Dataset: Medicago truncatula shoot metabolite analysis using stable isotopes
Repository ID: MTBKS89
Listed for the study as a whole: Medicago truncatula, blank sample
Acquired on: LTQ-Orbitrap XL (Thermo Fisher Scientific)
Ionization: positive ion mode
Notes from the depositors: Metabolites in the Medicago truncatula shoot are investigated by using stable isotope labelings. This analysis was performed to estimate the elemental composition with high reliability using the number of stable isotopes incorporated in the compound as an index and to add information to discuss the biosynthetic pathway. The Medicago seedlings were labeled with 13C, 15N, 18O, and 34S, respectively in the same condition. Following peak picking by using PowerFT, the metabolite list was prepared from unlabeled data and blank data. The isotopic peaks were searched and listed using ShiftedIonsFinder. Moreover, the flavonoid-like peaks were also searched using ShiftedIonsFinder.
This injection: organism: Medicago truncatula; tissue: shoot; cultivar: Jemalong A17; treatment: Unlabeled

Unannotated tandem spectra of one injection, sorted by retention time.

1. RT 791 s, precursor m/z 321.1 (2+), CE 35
mz,intensity
383.2,100
256.7,90
130.0,65
512.1,62
312.6,51
289.7,23
552.2,13
423.3,10
280.8,7
247.6,6
303.2,5
231.1,4
238.7,4

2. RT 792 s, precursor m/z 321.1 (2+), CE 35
mz,intensity
383.2,100
256.6,95
130.2,84
512.2,62
312.6,51
257.3,37
289.8,29
313.4,21
384.2,20
513.3,15
385.2,13
423.2,11
280.7,11
552.2,11
247.8,10
276.6,8
193.2,6
275.2,6

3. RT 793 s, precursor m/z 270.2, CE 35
mz,intensity
252.9,100

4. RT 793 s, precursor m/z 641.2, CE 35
mz,intensity
512.2,100
383.2,91
623.3,18
494.2,4

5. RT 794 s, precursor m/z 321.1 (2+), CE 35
mz,intensity
383.2,100
256.8,96
130.0,75
512.2,72
312.6,49
289.6,19
552.3,13
513.2,12
423.2,12
384.3,11
313.2,10
247.6,7
238.7,5
280.6,5
290.3,5
276.3,5

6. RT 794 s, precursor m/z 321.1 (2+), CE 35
mz,intensity
383.2,100
256.7,98
130.0,85
512.2,64
312.6,50
289.8,24
384.3,21
513.3,13
313.4,13
552.2,11
247.8,10
423.3,9
385.3,9
257.7,8
280.7,7
276.8,7
514.3,6
238.8,6

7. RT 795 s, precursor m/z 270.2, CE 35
mz,intensity
252.9,100

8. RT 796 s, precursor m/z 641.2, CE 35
mz,intensity
512.3,100
383.2,97
623.2,20
494.3,6

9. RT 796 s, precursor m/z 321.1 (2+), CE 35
mz,intensity
383.2,100
256.7,87
130.0,83
512.2,63
312.5,47
289.7,29
257.4,26
384.1,17
513.2,15
423.2,13
552.2,12
313.2,11
385.2,10
276.5,9
247.8,9
514.3,9
238.8,8
303.3,6

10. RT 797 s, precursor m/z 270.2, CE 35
mz,intensity
253.0,100

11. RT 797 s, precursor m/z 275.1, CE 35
mz,intensity
257.2,100
258.2,18
231.3,13
275.2,13
260.2,11
185.0,11
197.2,9
196.3,9
246.4,8
233.0,8
215.2,7
234.1,7
259.2,7
247.3,6
169.3,6
131.1,6
177.1,6
248.2,5

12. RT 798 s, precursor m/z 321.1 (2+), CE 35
mz,intensity
383.2,100
256.7,91
130.0,83
512.2,76
312.5,57
289.6,18
257.4,16
552.2,14
384.3,14
513.3,13
313.3,12
423.3,9
247.8,9
238.8,7
280.6,6
290.2,5
276.5,5
231.2,5

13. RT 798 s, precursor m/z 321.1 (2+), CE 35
mz,intensity
383.2,100
256.7,85
130.0,79
512.2,62
312.6,55
289.8,27
257.5,20
313.4,17
384.3,15
552.2,14
423.1,11
513.2,10
247.8,10
385.3,7
193.1,6
238.8,6
514.4,6
280.8,5

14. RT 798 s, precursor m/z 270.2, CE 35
mz,intensity
253.0,100
252.4,21
217.1,5

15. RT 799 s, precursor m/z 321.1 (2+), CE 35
mz,intensity
256.8,100
383.2,89
130.0,70
512.1,62
312.5,45
289.7,20
384.2,14
513.2,12
552.3,11
423.1,9
313.2,8
247.7,6
280.7,5
290.4,5
303.5,4

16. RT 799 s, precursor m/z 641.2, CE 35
mz,intensity
512.2,100
383.2,95
623.2,18
494.2,5

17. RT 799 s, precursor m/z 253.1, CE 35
mz,intensity
217.0,100
162.9,78
235.1,54
145.0,35
136.1,32
236.1,19
225.2,16
210.3,15
199.2,14
211.1,13
224.2,11
195.2,8
244.2,8
207.1,8
193.1,8
127.1,7
85.0,7
169.0,7

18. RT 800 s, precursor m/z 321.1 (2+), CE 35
mz,intensity
256.7,100
383.2,97
130.0,79
512.2,68
312.5,49
289.7,21
313.4,17
513.2,17
384.2,15
247.7,14
160.1,13
552.3,12
142.1,11
423.1,10
303.3,10
385.3,10
257.8,8
514.3,8

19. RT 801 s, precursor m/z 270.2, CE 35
mz,intensity
253.0,100
252.4,25
217.0,7

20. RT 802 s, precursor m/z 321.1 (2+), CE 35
mz,intensity
256.8,100
383.2,88
130.0,74
512.2,67
312.7,48
289.7,25
384.2,15
160.0,14
552.2,13
142.0,12
513.3,11
423.1,10
247.8,9
304.2,7
303.2,7
280.6,6
275.2,5
231.1,4

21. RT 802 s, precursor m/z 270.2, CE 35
mz,intensity
252.9,100
137.1,9
217.0,4

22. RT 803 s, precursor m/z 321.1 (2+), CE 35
mz,intensity
256.7,100
383.2,87
512.2,69
130.0,65
312.5,53
289.7,22
303.2,15
552.3,11
275.2,10
423.1,9
313.4,8
238.8,7
247.6,7
384.2,7
280.9,7
276.4,5
302.6,5
513.3,5

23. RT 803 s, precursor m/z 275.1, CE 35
mz,intensity
257.1,100
196.1,21
243.1,13
229.1,12
246.9,11
258.2,11
215.2,9
185.2,9
239.2,8
231.1,8
233.2,7
275.1,7
197.3,7
259.3,6
234.1,6
261.2,6
266.0,5
230.1,5

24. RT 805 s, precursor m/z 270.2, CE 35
mz,intensity
253.0,100
137.0,22
252.3,18
251.2,7
217.0,5

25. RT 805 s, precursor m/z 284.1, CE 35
mz,intensity
152.1,100

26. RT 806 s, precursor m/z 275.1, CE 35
mz,intensity
257.1,100
243.3,24
196.2,14
256.5,12
229.1,11
258.3,11
231.2,10
215.1,10
265.8,10
260.3,8
259.2,8
240.3,8
234.2,7
233.2,7
261.4,6
131.1,6
185.0,6
199.0,6

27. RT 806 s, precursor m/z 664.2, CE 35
mz,intensity
364.8,100
628.7,69
264.9,41
628.1,37
438.9,36
307.1,31
454.7,30
496.4,30
438.1,19
255.1,16
646.1,15
460.4,15
324.9,14
211.1,13
592.9,13
306.5,12
611.6,11
590.9,11

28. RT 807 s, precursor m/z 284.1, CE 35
mz,intensity
152.1,100
267.0,7

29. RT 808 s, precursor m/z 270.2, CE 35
mz,intensity
253.1,100
252.4,29
155.0,12
270.2,6
241.2,6
138.0,5
255.2,5
251.3,5

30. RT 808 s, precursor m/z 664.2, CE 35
mz,intensity
364.9,100
628.6,89
307.0,53
496.6,51
265.0,40
454.8,40
439.1,28
211.1,26
364.2,23
646.2,18
460.3,17
255.1,16
438.4,16
323.1,15
437.2,14
461.0,13
229.0,12
535.2,10
